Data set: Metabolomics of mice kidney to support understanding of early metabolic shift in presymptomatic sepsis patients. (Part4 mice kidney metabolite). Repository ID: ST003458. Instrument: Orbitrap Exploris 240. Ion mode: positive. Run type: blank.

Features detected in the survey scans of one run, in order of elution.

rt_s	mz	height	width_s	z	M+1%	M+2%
639	520.333	9.5e4	90	-	-	-
639	479.371	7.5e4	14	-	-	-
639	93.070	7.1e4	7	-	-	-
639	237.185	6.9e4	14	-	-	-
639	70.073	6.5e4	15	-	-	-
639	153.127	6.4e4	5	-	-	-
639	749.463	1.5e5	4	2	114	-
639	363.310	8.2e4	4	-	-	-
640	187.133	1.0e5	14	-	-	-
640	85.101	7.8e4	10	-	-	-
640	230.183	6.7e4	5	-	-	-
640	600.698	6.5e4	10	-	-	-
641	776.573	1.2e5	7	-	-	-
641	609.881	8.7e4	13	-	-	-
641	197.117	7.0e4	13	-	-	-
641	265.253	6.1e4	6	-	-	-
641	88.039	5.9e4	7	-	-	-
641	727.450	1.9e5	6	2	84	-
641	559.289	9.3e4	3	-	-	-
641	557.348	8.5e4	64	-	-	-
641	129.055	8.0e4	13	-	-	-
641	143.070	7.7e4	9	-	-	-
641	564.359	7.5e4	34	-	-	-
641	282.204	6.7e4	22	-	-	-
641	502.840	5.5e4	6	-	-	-
642	733.550	9.9e4	5	-	-	-
642	457.350	9.7e4	3	-	-	-
642	587.868	9.3e4	14	-	-	-
642	243.195	8.5e4	16	-	-	-
642	183.138	7.4e4	14	-	-	-
643	705.438	3.1e5	5	2	69	-
643	261.221	1.9e5	5	-	-	-
643	225.185	7.6e4	3	-	-	-
643	637.469	6.9e4	8	-	-	-
643	257.248	6.8e4	16	-	-	-
643	343.296	6.3e4	6	-	-	-
643	336.311	6.1e4	4	-	-	-
643	401.338	2.2e5	5	-	-	-
643	492.364	7.3e4	4	-	-	-
643	135.117	7.2e4	6	-	-	-
644	144.066	1.0e5	82	-	-	-
644	134.959	7.3e4	5	-	-	-
645	199.133	7.0e4	6	-	-	-
645	614.484	6.4e4	7	-	-	-
645	193.970	6.4e4	4	-	-	-
645	185.154	5.9e4	7	-	-	-
645	670.234	5.8e4	3	-	-	-
645	644.495	4.4e5	5	1	36	-
645	683.424	4.0e5	6	2	87	-
645	579.362	9.0e4	24	-	-	-
645	369.384	6.7e4	4	-	-	-
645	472.780	6.1e4	7	-	-	-
645	67.054	5.8e4	3	-	-	-
646	600.468	5.2e5	6	-	-	-
646	483.377	9.5e4	16	2	65	-
646	237.221	8.5e4	49	-	-	-
646	467.875	7.3e4	11	-	-	-
646	313.178	7.2e4	10	-	-	-
646	213.160	6.7e4	8	-	-	-
646	144.983	6.5e4	20	-	-	-
646	565.855	5.7e4	8	-	-	-
646	142.086	5.2e4	9	-	-	-
647	661.411	4.7e5	7	2	90	-
647	440.869	6.8e4	7	-	-	-
647	133.960	5.2e4	9	-	-	-
647	249.206	7.4e4	38	-	-	-
647	131.070	6.5e4	10	-	-	-
648	253.180	8.5e4	59	-	-	-
648	347.125	7.0e4	17	-	-	-
648	103.050	6.9e4	5	-	-	-
649	543.842	8.8e4	11	-	-	-
649	415.211	8.1e4	32	-	-	-
649	197.154	7.6e4	25	-	-	-
649	113.096	6.9e4	21	-	-	-
649	246.178	6.0e4	11	-	-	-
649	576.378	2.7e5	5	-	-	-
649	136.990	7.6e4	13	-	-	-
650	512.416	5.9e5	6	-	-	-
650	287.149	7.6e4	6	-	-	-
650	479.371	7.0e4	9	-	-	-
650	213.185	6.5e4	7	-	-	-
650	402.358	6.0e4	10	-	-	-
650	288.290	5.7e4	9	-	-	-
650	507.369	9.4e4	3	-	-	-
651	468.390	5.1e5	6	1	26	-
651	358.308	1.2e5	13	-	-	-
651	485.356	1.2e5	5	-	-	-
651	337.272	8.4e4	59	-	-	-
651	323.916	7.8e4	30	-	-	-
651	213.160	7.4e4	5	-	-	-
651	168.102	6.8e4	4	-	-	-
651	564.359	6.7e4	7	-	-	-
651	103.075	6.6e4	19	-	-	-
652	281.247	1.3e5	11	-	-	-
652	369.429	9.9e4	61	-	-	-
652	109.065	7.7e4	81	-	-	-
652	253.142	7.0e4	9	-	-	-
652	326.147	5.6e4	4	-	-	-
652	230.890	5.4e4	5	-	-	-
652	336.326	3.4e5	11	1	22	-
